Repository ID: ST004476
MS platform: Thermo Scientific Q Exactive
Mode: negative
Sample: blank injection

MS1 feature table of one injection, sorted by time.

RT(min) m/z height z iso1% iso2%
6.79 243.124 2.4e4 - - -
6.80 144.067 8.9e4 - - -
6.80 107.036 3.7e4 - - -
6.80 171.077 2.3e4 - - -
6.80 155.046 2.2e4 - - -
6.81 179.035 3.9e4 - - -
6.82 201.113 7.3e4 - - -
6.82 294.903 2.3e4 - - -
6.83 91.030 2.6e4 - - -
6.83 119.050 2.0e4 - - -
6.85 174.947 2.3e4 - - -
6.86 122.994 3.3e4 - - -
6.86 132.030 2.1e4 - - -
6.88 142.996 1.5e5 - - -
6.88 313.931 2.5e4 - - -
6.89 223.919 2.6e4 - - -
6.89 340.924 2.3e4 - - -
6.91 105.019 5.2e4 - - -
6.92 119.049 2.3e4 - - -
6.97 251.148 2.6e4 - - -
6.97 219.977 2.2e4 - - -
6.98 119.020 2.1e4 - - -
6.98 279.960 2.1e4 - - -
6.98 229.108 2.0e4 - - -
7.00 258.921 2.5e4 - - -
7.01 91.030 2.4e4 - - -
7.01 119.050 2.1e4 - - -
7.02 223.028 2.4e4 - - -
7.03 173.082 7.4e4 - - -
7.03 401.130 3.0e4 - - -
7.03 217.108 2.7e4 - - -
7.04 187.097 1.4e5 - - -
7.04 244.897 6.0e4 - - -
7.04 105.961 2.3e4 - - -
7.06 188.905 3.4e4 - - -
7.06 341.109 2.8e4 - - -
7.06 195.906 2.8e4 - - -
7.06 134.973 2.7e4 - - -
7.07 156.998 8.0e4 - - -
7.07 166.022 3.5e4 - - -
7.07 241.899 2.7e4 - - -
7.08 140.964 6.3e4 - - -
7.08 165.020 3.9e4 - - -
7.09 154.994 2.3e4 - - -
7.09 250.940 2.1e4 - - -
7.12 161.913 5.6e4 - - -
7.13 135.895 2.4e4 - - -
7.13 144.111 2.1e4 - - -
7.14 159.009 3.6e4 - - -
7.14 310.935 2.0e4 - - -
7.15 247.892 4.1e4 - - -
7.15 305.023 3.8e4 - - -
7.15 203.030 2.0e4 - - -
7.15 118.023 2.0e4 - - -
7.16 339.927 3.1e4 - - -
7.17 146.909 3.0e4 - - -
7.18 141.092 2.3e4 - - -
7.19 201.021 3.0e4 - - -
7.19 78.919 2.6e4 - - -
7.19 91.030 2.4e4 - - -
7.21 315.254 3.0e4 - - -
7.23 119.076 1.6e5 - - -
7.25 116.025 2.3e4 - - -
7.26 234.098 2.2e4 - - -
7.26 118.051 2.0e4 - - -
7.28 125.097 2.3e4 - - -
7.30 147.024 3.4e4 - - -
7.30 162.940 3.0e4 - - -
7.31 91.030 2.6e4 - - -
7.32 135.045 1.1e5 - - -
7.33 206.950 2.2e4 - - -
7.34 141.071 8.1e4 - - -
7.34 106.025 6.4e4 - - -
7.34 147.023 3.8e4 - - -
7.34 105.019 3.4e4 - - -
7.34 343.899 2.9e4 - - -
7.35 357.938 2.6e4 - - -
7.36 199.007 2.0e4 - - -
7.37 105.019 4.5e4 - - -
7.37 402.359 2.7e4 - - -
7.37 299.201 2.6e4 - - -
7.37 418.325 2.5e4 - - -
7.37 269.139 2.1e4 - - -
7.39 146.909 2.0e4 - - -
7.41 156.998 9.6e4 - - -
7.42 106.041 1.6e5 - - -
7.43 248.973 7.1e4 - - -
7.45 105.019 3.3e4 - - -
7.45 119.050 2.7e4 - - -
7.45 121.944 2.3e4 - - -
7.49 135.045 1.0e5 - - -
7.49 298.913 2.1e4 - - -
7.49 154.014 2.0e4 - - -
7.50 140.964 6.8e4 - - -
7.50 105.955 5.8e4 - - -
7.50 136.017 2.8e4 - - -
7.50 263.009 2.2e4 - - -
7.51 250.940 2.3e4 - - -
7.53 91.030 2.9e4 - - -
7.54 113.036 2.3e4 - - -
7.55 186.113 2.0e4 - - -
7.56 116.080 2.0e4 - - -
7.58 87.003 2.1e4 - - -
7.59 105.955 5.8e4 - - -
7.60 144.111 2.5e4 - - -
7.61 313.079 2.4e4 - - -
7.63 140.964 5.9e4 - - -
7.64 337.908 2.8e4 - - -
7.65 297.153 2.5e4 - - -
7.65 234.098 2.3e4 - - -
7.66 105.019 3.5e4 - - -
7.66 219.977 2.5e4 - - -
7.66 107.036 2.2e4 - - -
7.68 316.921 2.6e4 - - -
7.71 116.007 4.1e4 - - -
7.71 91.030 2.5e4 - - -
7.72 140.964 6.5e4 - - -
7.72 105.955 5.6e4 - - -
7.72 147.023 3.8e4 - - -
7.73 141.071 7.6e4 - - -
7.74 215.051 2.2e4 - - -
7.75 225.926 2.4e4 - - -
7.75 135.895 2.0e4 - - -
7.77 304.086 2.1e4 - - -
7.78 182.989 7.4e4 - - -
7.78 205.160 7.1e4 - - -
7.79 91.030 2.7e4 - - -
7.79 158.009 2.5e4 - - -
7.79 212.137 2.1e4 - - -
7.79 172.142 2.1e4 - - -
7.80 298.913 2.1e4 - - -
7.81 141.071 7.2e4 - - -
7.82 231.943 6.8e4 - - -
7.83 263.009 3.0e4 - - -
7.84 140.963 7.5e4 - - -
7.84 154.940 2.0e4 - - -
7.85 105.019 2.8e4 - - -
7.85 133.014 2.2e4 - - -
7.86 288.008 2.4e4 - - -
7.87 265.987 2.1e4 - - -
7.88 105.019 3.1e4 - - -
7.91 119.049 2.3e4 - - -
7.92 183.037 3.8e4 - - -
7.93 211.946 1.1e5 - - -
7.94 181.035 2.2e4 - - -
7.97 118.994 1.6e5 - - -
7.97 251.935 2.1e4 - - -
7.98 186.958 7.1e4 - - -
7.98 91.030 2.8e4 - - -
7.98 164.964 2.2e4 - - -
8.01 165.020 6.8e4 - - -
8.01 358.895 2.3e4 - - -
8.03 165.041 5.8e4 - - -
8.03 200.174 2.6e4 - - -
8.03 279.961 2.2e4 - - -
8.04 124.984 1.7e5 - - -
8.04 105.019 3.3e4 - - -
8.04 227.005 2.1e4 - - -
8.04 228.958 2.0e4 - - -
8.06 213.015 2.1e4 - - -
8.07 182.989 6.3e4 - - -
8.07 160.935 4.0e4 - - -
8.07 313.078 2.1e4 - - -
8.08 147.023 3.6e4 - - -
8.08 91.029 2.3e4 - - -
8.09 156.998 9.2e4 - - -
8.09 81.046 2.0e4 - - -
8.11 105.955 5.7e4 - - -
8.16 104.007 2.5e4 - - -
8.16 89.051 2.1e4 - - -
8.18 149.046 2.0e4 - - -
8.21 122.968 2.0e4 - - -
8.22 156.998 8.7e4 - - -
8.22 78.919 2.1e4 - - -
8.24 135.045 1.2e5 - - -
8.24 136.892 6.8e4 - - -
8.24 105.019 5.6e4 - - -
8.24 167.038 3.4e4 - - -
8.24 187.134 3.1e4 - - -
8.24 138.971 3.0e4 - - -
8.24 229.144 2.3e4 - - -
8.24 172.106 2.1e4 - - -
8.25 117.929 8.5e4 - - -
8.25 135.895 2.4e4 - - -
8.25 240.964 2.3e4 - - -
8.25 294.903 2.2e4 - - -
8.26 141.071 8.8e4 - - -
8.26 106.025 6.6e4 - - -
8.26 305.023 3.7e4 - - -
8.26 149.046 2.7e4 - - -
8.26 210.150 2.3e4 - - -
8.26 179.071 2.3e4 - - -
8.26 160.061 2.2e4 - - -
8.26 88.997 2.1e4 - - -
8.26 126.031 2.1e4 - - -
8.26 265.987 2.0e4 - - -
8.27 115.921 2.1e4 - - -
8.28 140.963 8.8e4 - - -
8.28 159.939 3.4e4 - - -
8.28 144.916 2.2e4 - - -
8.29 174.041 2.6e4 - - -
8.29 203.092 2.5e4 - - -
8.29 121.074 2.3e4 - - -
8.31 232.975 2.1e4 - - -
8.32 140.963 9.9e4 - - -
8.32 105.954 6.9e4 - - -
8.32 119.979 2.0e4 - - -
8.33 175.061 5.9e4 - - -
8.33 246.930 3.0e4 - - -
8.33 203.056 2.2e4 - - -
8.33 301.981 2.2e4 - - -
8.34 156.998 8.4e4 - - -
8.34 173.957 2.0e4 - - -
8.35 135.045 1.1e5 - - -
8.35 105.019 4.3e4 - - -
8.36 140.966 3.0e4 - - -
8.37 119.049 2.2e4 - - -
8.37 272.935 2.0e4 - - -
8.38 141.070 9.3e4 - - -
8.38 106.024 7.6e4 - - -
8.40 121.944 2.0e4 - - -
8.41 122.968 2.1e4 - - -
8.42 146.046 4.6e4 - - -
8.42 313.946 2.2e4 - - -
8.43 91.030 2.5e4 - - -
8.43 232.082 2.2e4 - - -
8.44 125.899 1.0e5 - - -
8.44 199.007 2.4e4 - - -
8.45 140.963 9.5e4 - - -
8.45 105.954 7.5e4 - - -
8.45 365.031 6.0e4 - - -
8.45 208.082 2.5e4 - - -
8.45 180.941 2.0e4 - - -
8.46 154.014 2.4e4 - - -
8.47 147.066 2.1e4 - - -
8.48 123.036 5.2e4 - - -
8.48 105.019 4.1e4 - - -
8.48 219.977 3.5e4 - - -
8.48 368.006 3.4e4 - - -
8.48 120.988 3.1e4 - - -
8.48 121.072 2.7e4 - - -
8.48 149.047 2.7e4 - - -
8.48 91.029 2.3e4 - - -
8.48 222.952 2.2e4 - - -
8.48 381.009 2.1e4 - - -
8.48 105.046 2.1e4 - - -
8.48 154.051 2.1e4 - - -
8.49 92.011 1.1e5 - - -
8.49 130.051 7.6e4 - - -
8.49 158.082 5.8e4 - - -
8.49 118.023 4.7e4 - - -
8.49 172.098 3.6e4 - - -
8.49 107.036 3.4e4 - - -
8.49 186.113 3.0e4 - - -
8.49 152.046 2.8e4 - - -
8.49 155.046 2.7e4 - - -
8.49 88.997 2.5e4 - - -
8.49 118.051 2.5e4 - - -
8.49 249.149 2.5e4 - - -
8.49 231.124 2.2e4 - - -
8.50 135.045 1.0e5 - - -
8.50 271.228 2.5e4 - - -
8.50 105.008 2.1e4 - - -
8.51 141.071 9.8e4 - - -
8.51 106.025 8.0e4 - - -
8.51 149.945 4.5e4 - - -
8.52 74.033 2.2e4 - - -
8.53 118.993 1.5e5 - - -
8.53 139.023 2.5e4 - - -
8.53 87.003 2.1e4 - - -
8.54 112.015 2.0e4 - - -
8.56 146.025 1.7e5 - - -
8.56 135.045 9.6e4 - - -
8.56 140.964 9.1e4 - - -
8.56 82.041 8.2e4 - - -
8.56 221.066 7.5e4 - - -
8.56 97.041 6.8e4 - - -
8.56 215.051 5.6e4 - - -
8.56 124.052 5.5e4 - - -
8.56 144.045 5.5e4 - - -
8.56 192.088 5.1e4 - - -
8.56 126.031 5.0e4 - - -
8.56 150.056 4.6e4 - - -
8.56 203.029 3.8e4 - - -
8.56 113.036 3.5e4 - - -
8.56 346.260 3.5e4 - - -
8.56 186.103 3.3e4 - - -
8.56 127.051 3.2e4 - - -
8.56 103.015 3.0e4 - - -
8.56 154.051 2.6e4 - - -
8.56 232.082 2.6e4 - - -
8.56 165.067 2.6e4 - - -
8.56 171.077 2.4e4 - - -
8.56 160.061 2.2e4 - - -
8.56 168.103 2.2e4 - - -
8.56 221.154 2.2e4 - - -
8.56 153.067 2.1e4 - - -
8.56 220.996 2.1e4 - - -
8.56 259.970 2.0e4 - - -
8.56 155.082 2.0e4 - - -
8.57 127.897 4.8e4 - - -
8.57 105.019 4.5e4 - - -
8.57 97.066 2.4e4 - - -
8.57 129.031 2.3e4 - - -
8.57 161.035 2.2e4 - - -
8.58 219.087 2.4e4 - - -
8.58 193.108 2.1e4 - - -
8.59 104.007 5.3e4 - - -
8.59 134.866 2.2e4 - - -
8.59 119.049 2.0e4 - - -
8.61 156.998 8.1e4 - - -
8.61 105.955 7.6e4 - - -
8.62 285.026 2.6e4 - - -
8.62 116.935 2.6e4 - - -
8.62 153.030 2.1e4 - - -
8.63 118.993 1.7e5 - - -
8.63 126.936 2.4e4 - - -
8.63 284.029 2.1e4 - - -
8.65 74.994 2.6e4 - - -
8.65 243.124 2.6e4 - - -
8.65 299.201 2.0e4 - - -
8.66 100.991 2.6e4 - - -
8.66 86.997 2.4e4 - - -
8.67 156.998 7.9e4 - - -
8.68 180.941 2.1e4 - - -
8.69 306.076 4.6e4 - - -
8.70 105.019 5.8e4 - - -
8.70 156.067 2.2e4 - - -
8.70 220.082 2.1e4 - - -
8.70 231.087 1.9e4 - - -
8.71 135.045 1.1e5 - - -
8.71 103.957 3.1e4 - - -
8.72 105.955 7.1e4 - - -
8.72 220.996 2.2e4 - - -
8.72 162.893 2.0e4 - - -
8.72 79.957 2.0e4 - - -
8.73 105.954 7.4e4 - - -
8.73 119.049 2.8e4 - - -
8.74 140.963 9.6e4 - - -
8.75 91.030 2.4e4 - - -
8.76 299.006 5.5e4 - - -
8.76 179.071 2.0e4 - - -
8.77 156.998 9.5e4 - - -
8.77 106.024 6.8e4 - - -
8.77 204.913 2.7e4 - - -
8.77 272.922 2.2e4 - - -
8.77 220.944 2.2e4 - - -
8.78 159.009 2.1e4 - - -
8.78 234.098 2.0e4 - - -
8.79 218.006 5.4e4 - - -
8.79 89.051 2.4e4 - - -
8.79 112.015 2.4e4 - - -
8.79 235.974 2.1e4 - - -
8.80 135.045 9.9e4 - - -
8.81 147.023 3.0e4 - - -
8.81 140.966 2.9e4 - - -
8.81 306.990 2.1e4 - - -
8.82 182.989 6.0e4 - - -
8.82 165.041 4.8e4 - - -
8.83 267.900 2.0e4 - - -
8.83 272.935 1.9e4 - - -
8.84 156.998 8.0e4 - - -
8.85 240.964 2.3e4 - - -
8.87 141.071 9.6e4 - - -
8.87 322.967 2.2e4 - - -
8.88 222.915 2.4e4 - - -
8.90 140.963 9.3e4 - - -
8.91 156.943 2.4e4 - - -
8.91 149.046 2.0e4 - - -
8.92 105.046 2.1e4 - - -
8.94 154.015 2.4e4 - - -
8.94 232.975 2.0e4 - - -
8.96 141.071 8.5e4 - - -
8.96 106.025 6.6e4 - - -
8.96 288.897 2.0e4 - - -
8.97 202.029 1.1e5 - - -
8.98 323.021 2.1e4 - - -
8.99 187.905 3.2e4 - - -
8.99 447.035 2.5e4 - - -
8.99 127.051 2.2e4 - - -
9.01 105.954 6.4e4 - - -
9.01 146.909 4.2e4 - - -
9.01 171.077 2.4e4 - - -
9.03 144.916 2.7e4 - - -
9.03 123.035 2.5e4 - - -
9.03 88.997 2.3e4 - - -
9.04 140.965 5.9e4 - - -
9.04 118.051 2.0e4 - - -
9.04 149.047 2.0e4 - - -
9.06 181.014 8.1e4 - - -
9.06 98.967 4.3e4 - - -
9.07 122.994 3.8e4 - - -
9.07 259.118 2.4e4 - - -
9.08 105.019 5.8e4 - - -
9.08 187.134 2.9e4 - - -
9.09 178.951 3.2e4 - - -
9.09 240.937 2.5e4 - - -
9.10 282.948 4.3e4 - - -
9.10 260.953 3.2e4 - - -
9.10 203.092 2.3e4 - - -
